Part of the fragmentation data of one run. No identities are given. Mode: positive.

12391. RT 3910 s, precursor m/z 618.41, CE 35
Product m/z, Relative intensity
203.1871, 2
243.0375, 7
356.1144, 2
373.1630, 2
396.3472, 2
423.4037, 3
464.3193, 2
495.2322, 11
581.2798, 2
582.3971, 4
584.8849, 2
586.2776, 100
599.7241, 4
600.3905, 22

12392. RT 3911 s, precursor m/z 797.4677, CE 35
Product m/z, Relative intensity
353.0807, 15
417.2382, 31
441.5228, 21
599.3934, 100
616.6772, 48
638.3164, 36
714.3444, 35

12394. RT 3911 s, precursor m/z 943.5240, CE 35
Product m/z, Relative intensity
423.3948, 22
440.9504, 19
581.4710, 9
599.3012, 88
605.3914, 25
617.0988, 100
635.1641, 19
763.2686, 11
767.2157, 7
780.9968, 35
797.0724, 34
907.3317, 7
924.3049, 22
925.1021, 10

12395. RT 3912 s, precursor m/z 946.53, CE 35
Product m/z, Relative intensity
326.6362, 35
408.4764, 32
553.3946, 74
705.0362, 100

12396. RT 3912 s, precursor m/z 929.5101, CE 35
Product m/z, Relative intensity
423.4761, 30
570.5736, 36
599.4582, 96
617.1465, 100
877.6661, 20

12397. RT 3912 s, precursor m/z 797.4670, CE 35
Product m/z, Relative intensity
423.1078, 54
581.2050, 37
599.1518, 92
601.6224, 96
617.3231, 24
776.6215, 100
779.7659, 63

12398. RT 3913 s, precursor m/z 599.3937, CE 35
Product m/z, Relative intensity
189.2073, 3
227.2330, 3
247.1816, 3
351.2040, 13
365.3171, 6
381.3495, 5
383.4554, 3
403.3500, 3
405.4302, 26
419.3118, 5
421.3906, 4
423.4036, 45
441.3630, 32
581.3909, 100

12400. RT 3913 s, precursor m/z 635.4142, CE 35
Product m/z, Relative intensity
273.9127, 5
423.2653, 14
440.8045, 9
577.5161, 8
581.6633, 4
599.3572, 48
617.0479, 100

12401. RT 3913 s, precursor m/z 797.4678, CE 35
Product m/z, Relative intensity
365.2741, 75
380.2662, 19
423.7529, 30
441.6761, 78
501.5489, 40
637.8320, 15
681.7526, 17
735.7384, 100
737.3556, 16

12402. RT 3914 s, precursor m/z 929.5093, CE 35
Product m/z, Relative intensity
424.4836, 12
442.2695, 14
490.1153, 17
600.3923, 19
617.0428, 30
627.5392, 9
798.2186, 100
911.7661, 11
914.6007, 55

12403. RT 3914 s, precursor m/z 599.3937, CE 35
Product m/z, Relative intensity
219.2663, 3
281.2318, 3
311.3751, 3
351.1146, 14
365.2704, 10
379.3092, 5
383.4599, 4
405.3098, 25
419.2488, 4
421.4510, 9
423.4886, 54
441.3612, 40
563.4866, 3
581.4205, 100

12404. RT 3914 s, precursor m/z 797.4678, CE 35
Product m/z, Relative intensity
394.4412, 39
420.4419, 64
487.5309, 67
599.9211, 100
600.5629, 51
618.0509, 27

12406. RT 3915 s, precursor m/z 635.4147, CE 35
Product m/z, Relative intensity
250.2003, 6
269.1503, 2
279.9056, 3
441.4868, 18
492.2410, 5
565.4835, 5
578.1949, 4
581.2123, 9
599.1457, 74
599.8294, 4
616.9685, 100
617.7766, 4
618.3904, 8
624.9246, 5

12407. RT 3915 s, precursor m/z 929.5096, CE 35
Product m/z, Relative intensity
364.2066, 33
424.2716, 100
490.2477, 84
497.5942, 42
617.1927, 15
689.8633, 50
886.7883, 58

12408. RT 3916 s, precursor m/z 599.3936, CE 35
Product m/z, Relative intensity
217.2565, 6
229.1380, 8
247.2076, 9
351.2194, 9
365.2410, 9
379.2862, 6
405.4064, 24
411.3002, 5
421.3855, 6
423.3911, 79
441.3430, 41
553.1539, 5
563.4438, 7
581.4945, 100

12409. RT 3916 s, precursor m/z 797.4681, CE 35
Product m/z, Relative intensity
388.2755, 42
518.5447, 49
737.4802, 100
768.0152, 80

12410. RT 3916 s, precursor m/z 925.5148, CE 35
Product m/z, Relative intensity
707.6345, 100

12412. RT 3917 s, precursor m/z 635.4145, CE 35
Product m/z, Relative intensity
243.1094, 8
405.4653, 11
423.3278, 17
491.3666, 25
493.2747, 3
495.7459, 3
510.5961, 12
581.3016, 19
591.3967, 8
599.2706, 77
599.9540, 9
617.1546, 100

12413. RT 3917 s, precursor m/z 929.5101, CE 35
Product m/z, Relative intensity
424.4193, 14
442.1933, 56
459.8676, 29
537.2680, 12
599.6543, 11
600.3625, 100
617.0068, 14
617.7329, 6
797.2386, 9
798.2266, 47

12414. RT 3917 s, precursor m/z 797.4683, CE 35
Product m/z, Relative intensity
511.3812, 100
789.2211, 17

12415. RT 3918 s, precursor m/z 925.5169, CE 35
Product m/z, Relative intensity
375.0788, 73
610.2810, 100
617.7625, 38

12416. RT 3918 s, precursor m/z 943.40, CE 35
Product m/z, Relative intensity
281.4092, 100
623.1519, 51
925.5121, 22

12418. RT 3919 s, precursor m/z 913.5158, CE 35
Product m/z, Relative intensity
259.3282, 34
457.5569, 100
823.3239, 42
895.3218, 60

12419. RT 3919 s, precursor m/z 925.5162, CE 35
Product m/z, Relative intensity
539.0693, 100
601.5092, 32

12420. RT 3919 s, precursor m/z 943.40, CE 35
Product m/z, Relative intensity
311.0026, 46
450.3218, 100
518.4364, 92
528.3439, 73
612.3012, 41
856.6888, 85
912.9394, 96

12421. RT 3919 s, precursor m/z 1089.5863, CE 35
Product m/z, Relative intensity
459.5213, 100

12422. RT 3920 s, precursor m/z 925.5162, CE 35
Product m/z, Relative intensity
303.5828, 100

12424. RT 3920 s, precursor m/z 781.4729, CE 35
Product m/z, Relative intensity
305.0353, 50
605.2054, 100
650.1418, 22
682.4654, 9

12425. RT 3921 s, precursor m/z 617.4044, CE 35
Product m/z, Relative intensity
228.7568, 5
313.2111, 2
347.1268, 4
367.1268, 3
393.7328, 4
405.2898, 4
407.3110, 3
448.2252, 3
494.4359, 19
537.5251, 1
541.2025, 3
585.2612, 100
589.7269, 12
599.1201, 11

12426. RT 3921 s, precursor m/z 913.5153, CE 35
Product m/z, Relative intensity
895.1760, 100

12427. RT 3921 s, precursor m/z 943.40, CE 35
Product m/z, Relative intensity
514.4460, 96
542.9551, 44
635.2060, 53
883.3004, 100

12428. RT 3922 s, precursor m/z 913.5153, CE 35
Product m/z, Relative intensity
296.8138, 92
778.5760, 81
797.5687, 100
841.5434, 85

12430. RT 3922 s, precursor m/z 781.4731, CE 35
Product m/z, Relative intensity
266.9893, 29
285.4712, 100
763.4426, 65

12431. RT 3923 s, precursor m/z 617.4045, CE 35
Product m/z, Relative intensity
267.2283, 4
288.1405, 3
363.6993, 8
370.8981, 4
377.2359, 5
393.4674, 4
441.5295, 7
460.3693, 11
494.3742, 9
571.7617, 3
581.3663, 4
585.3420, 100
598.9023, 28
599.6282, 19

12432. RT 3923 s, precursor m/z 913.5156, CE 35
Product m/z, Relative intensity
287.5016, 100

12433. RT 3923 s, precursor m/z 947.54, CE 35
Product m/z, Relative intensity
289.7071, 7
434.1912, 16
536.7653, 50
718.2969, 41
786.3897, 37
794.8459, 7
849.4598, 100
874.4882, 69

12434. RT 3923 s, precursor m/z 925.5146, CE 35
Product m/z, Relative intensity
568.9691, 18
610.5404, 80
720.6536, 100
908.7239, 23

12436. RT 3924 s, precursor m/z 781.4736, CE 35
Product m/z, Relative intensity
342.4993, 26
551.3990, 100
719.5639, 21

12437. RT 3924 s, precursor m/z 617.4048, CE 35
Product m/z, Relative intensity
271.1044, 12
302.2883, 15
377.9946, 21
386.0778, 19
405.4061, 20
423.2661, 20
441.5389, 19
462.1631, 15
494.2129, 36
571.3141, 13
581.4123, 14
585.2575, 100
599.5140, 52
608.8690, 15

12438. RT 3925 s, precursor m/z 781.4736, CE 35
Product m/z, Relative intensity
227.3680, 40
284.7575, 15
305.0202, 100
642.4894, 70

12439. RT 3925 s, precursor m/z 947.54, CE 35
Product m/z, Relative intensity
426.1335, 12
507.3779, 25
557.1198, 7
587.2599, 50
684.3459, 10
782.4320, 6
801.3962, 25
808.6237, 6
874.4503, 100

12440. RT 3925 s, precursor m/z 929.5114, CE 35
Product m/z, Relative intensity
424.6205, 51
460.3690, 100
604.5657, 94
626.1550, 50

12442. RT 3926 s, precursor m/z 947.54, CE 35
Product m/z, Relative intensity
305.0902, 21
585.4327, 27
696.2782, 12
801.5118, 100
874.5939, 52

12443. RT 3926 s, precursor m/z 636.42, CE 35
Product m/z, Relative intensity
289.3527, 18
362.8641, 14
389.1823, 12
434.1876, 51
455.0723, 16
491.8820, 81
511.8446, 45
555.2693, 41
568.6087, 15
570.4862, 27
576.4831, 20
600.2861, 100
617.6095, 17
618.5797, 54

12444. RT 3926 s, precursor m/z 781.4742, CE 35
Product m/z, Relative intensity
566.5675, 42
733.9691, 100

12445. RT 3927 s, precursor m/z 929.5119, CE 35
Product m/z, Relative intensity
363.1646, 100
463.3016, 28
805.0709, 43
913.6124, 37

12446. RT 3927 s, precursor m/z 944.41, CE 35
Product m/z, Relative intensity
405.3899, 4
423.3854, 23
441.2986, 34
581.4560, 10
599.3537, 61
605.1638, 13
616.4756, 4
617.0966, 33
635.2164, 9
762.6096, 2
763.2317, 3
781.0673, 9
797.2571, 100
925.3130, 2

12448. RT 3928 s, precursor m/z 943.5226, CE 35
Product m/z, Relative intensity
365.2858, 13
423.3038, 22
581.2888, 17
599.2480, 56
616.5428, 16
617.3095, 15
634.5768, 19
681.8873, 24
797.3915, 56
873.8768, 20
887.8110, 11
893.4302, 100
917.4276, 18
924.3693, 14

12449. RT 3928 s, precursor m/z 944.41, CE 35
Product m/z, Relative intensity
423.3732, 22
441.4656, 24
581.4608, 13
599.2603, 58
600.4229, 3
605.1556, 11
617.0342, 34
634.9888, 8
763.1520, 4
767.2572, 4
781.2309, 8
797.1823, 100
798.2376, 10
925.1292, 6

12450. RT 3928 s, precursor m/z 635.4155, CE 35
Product m/z, Relative intensity
314.9980, 43
450.9286, 18
617.2593, 29
618.0618, 100

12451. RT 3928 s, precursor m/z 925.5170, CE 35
Product m/z, Relative intensity
610.2060, 100
890.5883, 41

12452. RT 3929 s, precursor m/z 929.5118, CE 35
Product m/z, Relative intensity
780.4339, 83
913.9388, 100

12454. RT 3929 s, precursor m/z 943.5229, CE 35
Product m/z, Relative intensity
383.3103, 8
441.4161, 36
581.3160, 24
599.4713, 94
605.1959, 20
617.0028, 73
634.7734, 11
743.4283, 7
781.1955, 31
797.3004, 100
925.0777, 12
925.7025, 18

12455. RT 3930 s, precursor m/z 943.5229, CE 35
Product m/z, Relative intensity
376.2726, 30
383.4030, 32
426.3140, 37
582.4863, 44
599.3165, 19
601.3444, 11
619.2690, 100
637.0967, 85
772.6138, 36
775.3983, 72
783.9510, 92
798.8912, 67
926.6273, 30
928.1746, 18

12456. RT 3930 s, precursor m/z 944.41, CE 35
Product m/z, Relative intensity
405.2773, 3
423.3334, 20
441.2750, 39
581.4099, 9
599.3592, 66
605.1283, 13
617.0135, 40
635.0163, 9
762.8369, 4
767.3363, 2
778.9551, 5
781.0668, 9
797.1654, 100
925.1345, 4

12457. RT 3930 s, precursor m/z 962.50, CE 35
Product m/z, Relative intensity
481.1417, 3
491.4304, 3
599.2902, 5
645.4370, 12
651.2897, 7
660.3597, 12
720.4194, 8
724.1780, 7
733.1766, 9
735.4592, 24
808.5063, 15
816.4777, 20
889.4362, 100
939.5369, 4

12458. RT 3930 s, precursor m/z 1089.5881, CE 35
Product m/z, Relative intensity
608.8958, 6
872.2809, 4
977.1184, 11
979.4249, 28
1037.2281, 100

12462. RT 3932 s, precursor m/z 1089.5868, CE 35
Product m/z, Relative intensity
973.5327, 100
1085.0359, 72

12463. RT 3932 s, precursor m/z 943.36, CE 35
Product m/z, Relative intensity
317.6944, 59
357.0702, 100
473.3259, 83

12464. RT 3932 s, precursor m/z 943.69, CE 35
Product m/z, Relative intensity
322.9906, 7
405.3443, 8
423.4230, 25
441.3165, 27
581.6173, 12
582.9839, 5
599.2754, 85
605.1612, 14
616.9578, 25
632.4932, 5
635.0578, 11
761.6274, 6
797.2629, 100
906.9670, 6

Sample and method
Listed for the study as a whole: food metagenome, blank sample
MS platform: LTQ-FT (Thermo Fisher Scientific)
Sample: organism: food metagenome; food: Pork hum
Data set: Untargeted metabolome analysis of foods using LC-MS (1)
